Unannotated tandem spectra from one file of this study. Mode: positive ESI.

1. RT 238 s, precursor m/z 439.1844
(107.048 10%)  (149.063 5%)  (205.134 16%)  (206.118 100%)  (220.127 7%)  (276.205 12%)  (277.191 13%)  (294.217 10%)  (425.235 4%)  (439.184 35%)

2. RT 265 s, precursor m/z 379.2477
(102.069 6%)  (133.085 33%)  (155.097 10%)  (175.097 9%)  (177.112 36%)  (199.124 23%)  (221.137 23%)  (232.130 5%)  (243.150 14%)  (265.163 7%)  (287.180 6%)  (349.209 5%)  (362.221 100%)  (362.303 5%)  (362.723 17%)  (363.220 8%)  (363.730 6%)  (370.732 8%)  (371.230 16%)  (371.726 6%)

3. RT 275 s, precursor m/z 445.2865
(102.067 10%)  (124.079 12%)  (133.085 89%)  (137.059 45%)  (144.075 14%)  (155.099 27%)  (177.111 76%)  (179.069 19%)  (199.125 58%)  (221.138 80%)  (222.145 13%)  (243.151 30%)  (250.143 89%)  (251.143 22%)  (254.143 11%)  (265.164 31%)  (267.168 39%)  (268.173 15%)  (287.171 10%)  (309.192 9%)  (317.710 10%)  (384.234 9%)  (406.250 22%)  (415.255 10%)  (428.259 100%)  (428.760 71%)  (429.267 22%)  (430.188 9%)  (436.774 94%)  (437.276 44%)  (437.777 18%)  (439.748 10%)  (441.269 9%)

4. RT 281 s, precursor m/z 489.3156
(102.067 11%)  (124.078 8%)  (133.085 36%)  (134.091 3%)  (142.093 4%)  (146.094 7%)  (155.102 5%)  (177.111 23%)  (178.115 3%)  (199.125 12%)  (221.138 13%)  (232.122 4%)  (243.150 17%)  (252.160 6%)  (265.162 13%)  (274.183 5%)  (283.173 3%)  (295.685 8%)  (309.191 3%)  (318.207 4%)  (340.225 3%)  (353.213 7%)  (383.753 4%)  (450.277 3%)  (458.796 5%)  (472.286 41%)  (472.790 16%)  (473.290 9%)  (480.801 100%)  (481.303 35%)  (481.808 13%)  (482.306 5%)  (483.281 8%)  (489.316 34%)

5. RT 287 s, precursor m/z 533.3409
(102.066 16%)  (115.077 4%)  (124.080 14%)  (131.069 5%)  (133.085 58%)  (134.089 14%)  (146.091 6%)  (155.097 6%)  (177.112 28%)  (199.122 4%)  (221.138 17%)  (243.152 8%)  (265.163 16%)  (274.176 6%)  (287.176 6%)  (295.688 10%)  (309.188 4%)  (317.703 4%)  (339.721 4%)  (353.234 4%)  (383.739 4%)  (384.227 4%)  (494.796 5%)  (502.818 5%)  (516.310 21%)  (516.815 17%)  (517.328 6%)  (524.828 100%)  (525.327 59%)  (525.835 29%)  (526.332 13%)  (527.300 9%)  (527.806 8%)  (533.343 68%)

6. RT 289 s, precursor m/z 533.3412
(102.067 14%)  (124.080 9%)  (131.067 5%)  (133.085 40%)  (134.089 5%)  (144.082 4%)  (146.090 5%)  (177.111 32%)  (221.138 17%)  (230.148 5%)  (243.147 8%)  (252.164 7%)  (265.162 8%)  (274.172 7%)  (283.175 6%)  (287.170 6%)  (295.690 7%)  (296.189 6%)  (309.189 14%)  (317.705 7%)  (327.201 6%)  (339.723 6%)  (397.248 4%)  (441.265 7%)  (480.803 5%)  (502.817 7%)  (503.312 10%)  (516.309 21%)  (516.822 14%)  (517.318 6%)  (524.827 100%)  (525.331 78%)  (525.827 14%)  (526.326 9%)  (527.798 5%)  (533.340 70%)

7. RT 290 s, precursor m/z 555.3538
(102.066 19%)  (111.072 4%)  (124.080 12%)  (131.066 7%)  (133.085 62%)  (134.089 5%)  (146.091 8%)  (155.099 9%)  (161.113 4%)  (177.112 31%)  (199.121 4%)  (221.136 22%)  (230.152 5%)  (243.151 6%)  (265.164 8%)  (274.182 5%)  (276.162 4%)  (287.170 4%)  (295.685 5%)  (296.191 4%)  (309.192 3%)  (339.719 5%)  (353.213 4%)  (362.226 4%)  (406.260 4%)  (493.801 5%)  (502.802 4%)  (503.304 4%)  (538.325 12%)  (538.827 7%)  (539.337 10%)  (546.838 97%)  (547.340 73%)  (547.841 21%)  (548.342 6%)  (555.353 100%)

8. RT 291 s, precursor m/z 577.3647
(102.066 20%)  (124.079 15%)  (133.085 53%)  (134.093 5%)  (155.097 4%)  (175.097 4%)  (177.113 25%)  (179.124 4%)  (199.122 4%)  (221.137 17%)  (243.152 6%)  (265.164 5%)  (283.169 4%)  (295.689 7%)  (327.196 4%)  (353.214 7%)  (354.219 5%)  (493.794 5%)  (546.841 4%)  (560.339 14%)  (560.838 9%)  (561.340 4%)  (562.333 5%)  (568.852 62%)  (569.351 42%)  (569.852 23%)  (570.345 5%)  (570.848 6%)  (571.332 6%)  (577.366 100%)

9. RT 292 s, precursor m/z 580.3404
(102.066 5%)  (111.073 4%)  (124.081 8%)  (131.067 6%)  (133.085 35%)  (134.090 5%)  (144.076 5%)  (146.098 6%)  (155.096 9%)  (177.111 21%)  (199.124 11%)  (221.136 18%)  (222.139 5%)  (230.150 4%)  (243.151 8%)  (252.165 6%)  (265.161 11%)  (295.693 12%)  (298.164 6%)  (317.709 6%)  (361.722 7%)  (383.745 4%)  (524.829 6%)  (560.337 7%)  (560.834 9%)  (561.333 5%)  (568.853 65%)  (569.352 57%)  (569.852 25%)  (570.350 20%)  (571.323 13%)  (571.834 5%)  (577.367 100%)  (577.865 80%)  (578.368 42%)  (580.342 11%)

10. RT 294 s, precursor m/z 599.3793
(102.067 16%)  (111.072 6%)  (124.079 11%)  (131.069 3%)  (133.086 49%)  (134.086 6%)  (144.074 3%)  (146.092 6%)  (155.097 10%)  (164.102 3%)  (175.098 4%)  (177.112 20%)  (199.129 4%)  (221.135 11%)  (265.166 5%)  (287.180 3%)  (295.690 6%)  (309.189 4%)  (317.701 5%)  (327.205 3%)  (339.713 5%)  (353.213 3%)  (414.762 3%)  (547.344 3%)  (560.842 3%)  (568.851 4%)  (582.348 8%)  (590.867 58%)  (591.365 50%)  (591.871 18%)  (592.370 6%)  (592.865 3%)  (593.349 4%)  (593.860 3%)  (597.346 7%)  (599.378 100%)

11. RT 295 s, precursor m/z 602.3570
(102.067 20%)  (124.080 8%)  (131.070 4%)  (133.086 40%)  (134.088 11%)  (146.098 7%)  (168.102 4%)  (175.096 5%)  (177.109 21%)  (199.127 6%)  (221.137 18%)  (243.151 12%)  (252.168 5%)  (265.163 10%)  (295.691 9%)  (296.195 10%)  (317.699 6%)  (318.200 4%)  (353.206 5%)  (383.742 4%)  (546.831 5%)  (571.316 5%)  (582.348 9%)  (582.856 10%)  (590.865 85%)  (591.365 58%)  (591.868 29%)  (592.373 4%)  (592.882 4%)  (593.843 5%)  (594.344 5%)  (599.380 100%)  (599.882 75%)  (600.379 47%)  (602.358 10%)

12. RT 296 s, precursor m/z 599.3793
(102.066 11%)  (111.069 5%)  (124.081 9%)  (133.086 38%)  (146.092 7%)  (155.099 19%)  (175.095 5%)  (177.113 25%)  (178.111 6%)  (221.139 8%)  (243.146 4%)  (274.172 4%)  (295.689 6%)  (353.217 3%)  (397.243 3%)  (471.784 3%)  (546.839 3%)  (560.360 4%)  (568.846 6%)  (569.857 4%)  (582.347 9%)  (582.847 7%)  (583.860 3%)  (590.865 76%)  (591.365 53%)  (591.865 12%)  (592.371 7%)  (597.351 3%)  (599.379 100%)

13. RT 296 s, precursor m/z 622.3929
(89.062 5%)  (102.066 7%)  (124.080 18%)  (133.085 51%)  (146.092 9%)  (155.098 10%)  (175.095 5%)  (177.111 27%)  (199.122 10%)  (221.136 18%)  (230.150 4%)  (265.160 9%)  (295.690 8%)  (309.192 4%)  (317.708 6%)  (560.315 4%)  (604.364 5%)  (604.866 5%)  (612.878 100%)  (613.378 51%)  (613.883 22%)  (614.383 11%)  (615.344 5%)  (616.363 6%)  (620.881 5%)  (622.394 41%)

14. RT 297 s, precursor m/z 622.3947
(102.066 17%)  (117.094 7%)  (124.081 18%)  (131.069 10%)  (133.085 48%)  (134.089 5%)  (144.079 7%)  (146.093 14%)  (155.097 13%)  (175.094 11%)  (177.112 23%)  (178.114 6%)  (221.136 10%)  (223.146 5%)  (243.153 9%)  (265.161 8%)  (295.690 4%)  (309.187 6%)  (311.082 10%)  (317.705 7%)  (353.217 5%)  (383.738 7%)  (472.317 5%)  (485.294 6%)  (537.834 6%)  (604.357 10%)  (604.865 6%)  (612.878 100%)  (613.381 53%)  (613.884 29%)  (614.381 9%)  (614.873 6%)  (615.363 8%)  (620.383 4%)  (620.746 9%)  (622.395 48%)

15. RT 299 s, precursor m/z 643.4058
(102.066 5%)  (124.078 9%)  (131.068 4%)  (133.085 37%)  (134.093 2%)  (144.072 2%)  (146.093 7%)  (155.099 8%)  (164.105 2%)  (168.104 3%)  (175.095 3%)  (177.111 19%)  (199.121 2%)  (221.139 5%)  (265.163 2%)  (295.695 3%)  (296.196 2%)  (309.187 2%)  (317.706 3%)  (333.061 62%)  (334.067 9%)  (335.055 5%)  (361.726 3%)  (397.246 3%)  (405.744 2%)  (427.772 2%)  (441.264 2%)  (626.375 3%)  (626.883 4%)  (634.891 33%)  (635.394 24%)  (635.892 11%)  (636.390 2%)  (636.903 2%)  (637.366 3%)  (643.407 100%)

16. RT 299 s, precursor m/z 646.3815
(102.067 9%)  (117.089 4%)  (124.080 6%)  (133.085 27%)  (134.092 4%)  (146.093 9%)  (155.100 10%)  (177.111 14%)  (178.114 4%)  (221.143 8%)  (274.171 3%)  (333.063 37%)  (334.064 13%)  (335.066 5%)  (613.386 5%)  (626.374 5%)  (634.888 30%)  (635.392 31%)  (635.901 11%)  (636.396 8%)  (637.354 4%)  (643.220 3%)  (643.406 100%)  (643.904 55%)  (644.409 38%)  (644.592 4%)  (646.373 5%)

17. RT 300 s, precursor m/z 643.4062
(102.068 15%)  (111.070 3%)  (124.079 7%)  (133.086 32%)  (134.089 6%)  (146.093 7%)  (155.098 8%)  (175.096 2%)  (177.113 8%)  (221.138 3%)  (295.690 3%)  (333.062 26%)  (334.061 6%)  (335.057 3%)  (590.871 3%)  (626.381 2%)  (634.893 31%)  (635.394 23%)  (635.898 9%)  (643.405 100%)

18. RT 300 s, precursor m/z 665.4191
(102.068 8%)  (124.078 7%)  (131.072 3%)  (133.085 22%)  (134.090 4%)  (155.098 12%)  (175.093 3%)  (177.111 16%)  (221.137 6%)  (265.161 6%)  (274.170 4%)  (295.692 4%)  (334.069 3%)  (493.808 4%)  (612.870 3%)  (648.399 3%)  (656.903 23%)  (657.405 13%)  (657.910 15%)  (659.383 5%)  (665.420 100%)

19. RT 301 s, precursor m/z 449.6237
(102.067 27%)  (124.079 13%)  (133.086 100%)  (134.088 9%)  (146.091 11%)  (155.097 38%)  (166.088 9%)  (175.095 10%)  (177.110 84%)  (199.124 61%)  (210.111 16%)  (221.137 71%)  (222.138 14%)  (223.155 8%)  (232.130 8%)  (243.150 33%)  (244.152 9%)  (252.163 9%)  (256.163 10%)  (265.166 35%)  (279.840 10%)  (285.847 8%)  (295.689 9%)  (309.187 28%)  (317.696 11%)  (354.207 9%)  (371.222 9%)  (430.329 9%)  (438.270 30%)  (444.282 10%)

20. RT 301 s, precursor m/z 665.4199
(102.065 7%)  (113.061 3%)  (117.089 3%)  (124.080 12%)  (131.073 3%)  (133.085 37%)  (134.091 4%)  (146.097 2%)  (155.096 5%)  (175.096 4%)  (177.110 20%)  (178.115 4%)  (221.138 7%)  (265.163 3%)  (267.173 2%)  (333.067 3%)  (339.707 4%)  (344.223 2%)  (638.845 2%)  (648.896 4%)  (656.904 19%)  (657.408 10%)  (657.910 7%)  (658.409 3%)  (665.422 100%)

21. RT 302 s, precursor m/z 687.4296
(102.065 6%)  (117.088 5%)  (124.080 5%)  (133.085 23%)  (146.094 5%)  (155.097 8%)  (177.111 12%)  (221.140 5%)  (265.167 4%)  (333.061 6%)  (678.918 19%)  (679.415 16%)  (679.931 8%)  (687.432 100%)

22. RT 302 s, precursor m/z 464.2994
(102.066 29%)  (124.080 31%)  (133.085 80%)  (146.094 15%)  (155.097 26%)  (168.103 13%)  (175.097 17%)  (177.111 85%)  (178.114 16%)  (188.102 13%)  (195.124 9%)  (199.124 94%)  (221.138 100%)  (222.146 10%)  (230.157 10%)  (239.149 10%)  (243.151 46%)  (256.166 9%)  (257.821 11%)  (265.163 40%)  (270.838 10%)  (285.850 9%)  (287.176 12%)  (295.690 15%)  (300.190 15%)  (309.188 23%)  (397.241 11%)  (452.946 48%)  (453.283 21%)  (459.289 24%)

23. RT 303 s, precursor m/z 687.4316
(102.067 5%)  (111.075 3%)  (113.058 3%)  (124.080 4%)  (131.068 5%)  (133.085 40%)  (134.088 3%)  (146.092 3%)  (155.099 12%)  (177.110 23%)  (221.137 4%)  (295.695 4%)  (334.064 4%)  (353.214 4%)  (678.918 12%)  (679.413 10%)  (679.927 6%)  (687.430 100%)

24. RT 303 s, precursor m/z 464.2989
(102.068 13%)  (124.079 24%)  (133.085 71%)  (134.088 10%)  (155.098 21%)  (166.089 11%)  (168.104 8%)  (175.095 13%)  (177.111 100%)  (178.115 15%)  (188.102 14%)  (199.124 41%)  (208.137 10%)  (210.119 7%)  (221.138 78%)  (222.138 10%)  (232.127 9%)  (243.150 39%)  (265.166 29%)  (276.155 8%)  (285.847 11%)  (287.173 8%)  (295.686 9%)  (300.189 12%)  (309.191 13%)  (318.202 7%)  (397.247 14%)  (438.268 7%)  (452.947 40%)  (453.279 46%)  (458.788 8%)  (458.957 9%)  (459.287 7%)

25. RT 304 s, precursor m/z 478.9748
(102.066 28%)  (124.079 24%)  (133.086 81%)  (146.093 10%)  (155.098 27%)  (159.101 10%)  (166.089 15%)  (168.105 12%)  (175.095 12%)  (177.112 100%)  (178.119 9%)  (199.125 86%)  (221.138 90%)  (230.148 15%)  (243.149 31%)  (252.162 14%)  (256.166 12%)  (265.162 59%)  (270.840 12%)  (295.692 26%)  (300.188 14%)  (305.863 11%)  (309.190 23%)  (317.702 15%)  (339.711 11%)  (353.214 16%)  (397.246 12%)  (467.957 47%)  (468.294 25%)  (473.299 34%)  (473.959 14%)

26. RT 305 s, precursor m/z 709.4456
(102.068 8%)  (117.090 6%)  (124.081 13%)  (133.086 43%)  (155.100 15%)  (177.113 19%)  (178.114 6%)  (190.117 7%)  (221.139 10%)  (397.242 6%)  (700.935 16%)  (701.430 17%)  (701.934 5%)  (709.444 100%)

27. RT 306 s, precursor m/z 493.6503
(102.067 38%)  (117.089 13%)  (124.080 22%)  (133.085 90%)  (155.099 20%)  (177.112 100%)  (199.125 37%)  (221.137 86%)  (230.151 16%)  (243.150 53%)  (265.163 51%)  (270.837 13%)  (274.174 17%)  (287.177 19%)  (295.690 22%)  (300.190 12%)  (309.191 15%)  (314.864 14%)  (315.199 13%)  (317.705 12%)  (353.218 15%)  (397.250 16%)  (476.956 13%)  (482.299 67%)  (482.968 20%)  (483.296 13%)  (487.976 34%)  (488.310 37%)  (489.964 16%)  (493.656 13%)

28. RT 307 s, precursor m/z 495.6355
(102.067 24%)  (124.081 19%)  (133.086 100%)  (146.093 19%)  (155.098 33%)  (166.089 13%)  (175.098 12%)  (177.111 84%)  (178.114 10%)  (188.100 14%)  (199.123 34%)  (221.138 68%)  (243.150 50%)  (252.162 9%)  (254.145 10%)  (265.164 35%)  (274.182 16%)  (285.846 14%)  (287.176 13%)  (295.692 13%)  (300.190 14%)  (309.190 11%)  (317.704 12%)  (331.203 13%)  (353.216 15%)  (397.247 9%)  (467.961 11%)  (482.300 40%)  (482.971 18%)  (487.974 32%)  (488.310 46%)  (489.962 11%)

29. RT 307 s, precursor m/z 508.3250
(102.067 41%)  (124.080 16%)  (131.069 12%)  (133.085 100%)  (134.086 17%)  (144.079 13%)  (146.093 22%)  (155.098 38%)  (175.095 12%)  (177.112 95%)  (178.114 20%)  (199.124 95%)  (221.137 79%)  (243.151 75%)  (265.164 48%)  (270.838 12%)  (287.170 16%)  (295.689 25%)  (296.193 19%)  (309.187 18%)  (314.864 22%)  (317.706 19%)  (344.219 16%)  (353.216 21%)  (397.243 13%)  (496.971 62%)  (497.307 73%)  (502.983 58%)  (503.318 52%)  (504.305 12%)

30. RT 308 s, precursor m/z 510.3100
(102.066 33%)  (124.078 49%)  (133.085 100%)  (144.077 9%)  (146.094 9%)  (155.098 33%)  (177.112 64%)  (199.125 35%)  (208.139 9%)  (221.137 69%)  (243.149 40%)  (265.164 24%)  (266.167 11%)  (270.841 14%)  (274.180 8%)  (287.178 9%)  (295.688 17%)  (296.198 10%)  (309.189 11%)  (317.704 12%)  (350.230 8%)  (353.215 8%)  (397.240 9%)  (459.289 9%)  (467.949 8%)  (496.974 42%)  (497.311 48%)  (497.975 10%)  (502.983 43%)  (503.320 31%)  (503.653 10%)  (504.302 9%)  (508.314 9%)  (508.660 15%)

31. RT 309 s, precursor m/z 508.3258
(102.067 37%)  (124.080 37%)  (131.070 15%)  (133.086 99%)  (146.094 12%)  (155.098 26%)  (177.112 100%)  (199.124 39%)  (221.137 76%)  (243.152 52%)  (244.153 11%)  (265.164 42%)  (270.838 22%)  (274.176 12%)  (287.176 13%)  (295.690 23%)  (300.190 13%)  (309.191 19%)  (314.864 11%)  (317.705 17%)  (318.206 10%)  (339.716 10%)  (353.223 11%)  (371.229 10%)  (397.236 12%)  (482.960 12%)  (491.293 10%)  (496.975 55%)  (497.312 51%)  (502.651 64%)  (502.989 42%)  (503.314 29%)  (503.986 17%)  (504.304 13%)

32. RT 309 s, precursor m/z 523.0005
(102.067 34%)  (124.079 27%)  (133.085 100%)  (134.089 12%)  (146.089 17%)  (155.098 22%)  (177.112 81%)  (178.114 11%)  (199.122 36%)  (210.116 13%)  (221.138 65%)  (230.152 14%)  (243.151 55%)  (263.147 11%)  (265.161 26%)  (285.850 13%)  (295.690 20%)  (309.192 17%)  (317.704 12%)  (320.871 12%)  (335.209 11%)  (397.242 17%)  (511.984 40%)  (512.322 18%)  (512.987 13%)  (517.322 91%)  (517.660 63%)  (517.989 40%)  (518.333 12%)  (518.974 22%)  (523.003 17%)

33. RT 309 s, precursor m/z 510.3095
(102.066 60%)  (124.079 19%)  (133.085 77%)  (134.089 10%)  (146.094 17%)  (155.099 18%)  (168.110 14%)  (177.111 100%)  (199.124 56%)  (219.119 12%)  (221.137 69%)  (230.153 10%)  (243.150 46%)  (252.167 13%)  (256.163 11%)  (265.162 29%)  (295.692 27%)  (300.188 22%)  (309.192 13%)  (314.866 12%)  (317.700 11%)  (353.216 14%)  (397.240 11%)  (496.971 35%)  (497.306 56%)  (498.324 14%)  (502.983 41%)  (503.316 15%)  (504.298 17%)  (508.659 10%)

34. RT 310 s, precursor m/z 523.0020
(102.067 36%)  (124.080 30%)  (131.070 8%)  (133.085 100%)  (134.089 13%)  (146.092 17%)  (155.097 20%)  (175.094 8%)  (177.110 67%)  (188.103 8%)  (199.123 35%)  (221.138 44%)  (243.151 23%)  (252.168 7%)  (265.163 23%)  (270.836 7%)  (271.178 8%)  (274.177 10%)  (287.176 13%)  (295.689 19%)  (305.865 8%)  (314.866 7%)  (315.200 7%)  (353.217 10%)  (397.240 9%)  (511.982 30%)  (512.320 9%)  (512.990 8%)  (517.326 67%)  (517.661 28%)  (517.993 19%)  (518.326 10%)  (523.000 8%)

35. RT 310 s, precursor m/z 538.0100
(102.067 48%)  (115.076 9%)  (124.081 34%)  (131.070 10%)  (133.086 100%)  (134.088 11%)  (146.094 23%)  (155.098 19%)  (175.098 12%)  (177.112 67%)  (199.126 16%)  (221.136 48%)  (243.150 10%)  (256.163 8%)  (265.165 24%)  (270.838 11%)  (296.189 8%)  (300.194 15%)  (305.868 9%)  (309.189 9%)  (314.866 11%)  (317.701 13%)  (320.875 14%)  (353.214 11%)  (526.325 46%)  (526.661 46%)  (526.990 21%)  (532.000 78%)  (532.335 56%)  (532.669 22%)  (533.000 12%)  (538.010 16%)

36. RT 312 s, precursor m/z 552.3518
(102.068 8%)  (117.090 9%)  (124.078 31%)  (133.084 83%)  (134.088 9%)  (146.090 18%)  (155.097 17%)  (168.106 10%)  (177.111 47%)  (199.122 24%)  (221.137 34%)  (235.818 9%)  (243.151 31%)  (265.162 24%)  (274.179 15%)  (295.690 16%)  (300.190 15%)  (309.192 9%)  (314.864 9%)  (315.200 10%)  (335.214 8%)  (350.237 12%)  (353.215 8%)  (526.314 8%)  (532.327 10%)  (541.004 33%)  (541.333 36%)  (541.672 29%)  (546.677 100%)  (547.009 68%)  (547.346 38%)  (547.678 27%)  (548.329 16%)  (548.661 11%)  (549.005 9%)  (552.357 29%)

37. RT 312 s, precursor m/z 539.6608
(102.067 17%)  (124.079 19%)  (133.085 100%)  (134.088 7%)  (146.092 11%)  (155.098 17%)  (177.112 58%)  (178.111 9%)  (199.126 25%)  (221.138 40%)  (230.152 8%)  (243.149 19%)  (252.167 7%)  (265.164 11%)  (270.838 7%)  (274.177 11%)  (295.690 14%)  (300.188 8%)  (309.189 13%)  (314.865 13%)  (339.711 7%)  (344.216 7%)  (405.759 8%)  (526.325 26%)  (526.659 26%)  (526.995 12%)  (527.324 9%)  (532.001 50%)  (532.335 42%)  (532.671 21%)  (532.999 9%)  (533.652 9%)  (533.987 6%)  (537.677 19%)  (538.012 14%)  (539.659 6%)

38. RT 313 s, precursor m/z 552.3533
(102.067 37%)  (117.090 9%)  (124.080 36%)  (133.086 100%)  (134.087 13%)  (144.080 9%)  (146.094 11%)  (155.098 23%)  (175.097 9%)  (177.112 66%)  (199.125 17%)  (208.134 8%)  (221.138 41%)  (243.150 18%)  (265.164 18%)  (270.841 12%)  (274.174 13%)  (287.175 11%)  (295.690 13%)  (305.866 9%)  (309.186 13%)  (314.864 13%)  (353.217 15%)  (397.244 10%)  (526.662 9%)  (541.001 31%)  (541.333 30%)  (541.670 16%)  (546.674 85%)  (547.010 73%)  (547.346 40%)  (547.676 14%)  (548.014 9%)  (548.331 13%)  (548.663 8%)  (552.352 30%)

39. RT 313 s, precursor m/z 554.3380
(102.067 24%)  (124.080 32%)  (133.085 66%)  (146.093 12%)  (155.098 19%)  (168.105 8%)  (177.112 63%)  (178.113 8%)  (199.123 31%)  (221.139 42%)  (243.152 24%)  (265.165 19%)  (291.189 8%)  (295.690 16%)  (296.196 9%)  (306.199 9%)  (309.188 11%)  (314.865 10%)  (317.703 9%)  (335.220 11%)  (349.886 8%)  (353.219 9%)  (541.001 49%)  (541.335 53%)  (541.673 19%)  (542.001 9%)  (546.357 8%)  (546.675 100%)  (547.011 93%)  (547.344 32%)  (547.676 16%)  (548.328 7%)  (548.662 9%)  (552.352 39%)  (552.685 33%)  (554.333 11%)

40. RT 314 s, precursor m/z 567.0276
(102.066 48%)  (111.073 7%)  (124.081 38%)  (131.070 8%)  (133.085 100%)  (134.090 8%)  (146.093 26%)  (155.096 14%)  (166.087 8%)  (175.097 9%)  (177.111 68%)  (178.116 9%)  (199.125 13%)  (221.139 22%)  (230.152 7%)  (243.150 18%)  (265.164 10%)  (274.178 10%)  (295.689 10%)  (305.864 10%)  (309.188 7%)  (314.865 7%)  (317.703 12%)  (350.221 9%)  (555.674 32%)  (556.010 30%)  (556.344 14%)  (556.675 8%)  (561.352 96%)  (561.687 83%)  (562.022 40%)  (562.357 20%)  (563.010 13%)  (563.338 12%)  (563.671 6%)  (567.027 43%)

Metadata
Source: Homo sapiens
Instrument: maXis
Study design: Fecal samples from people with cystic fibrosis were profiled by LC-MS for GNPS analysis.
Material: feces
Clinical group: cystic fibrosis
Study: CF Fecal study
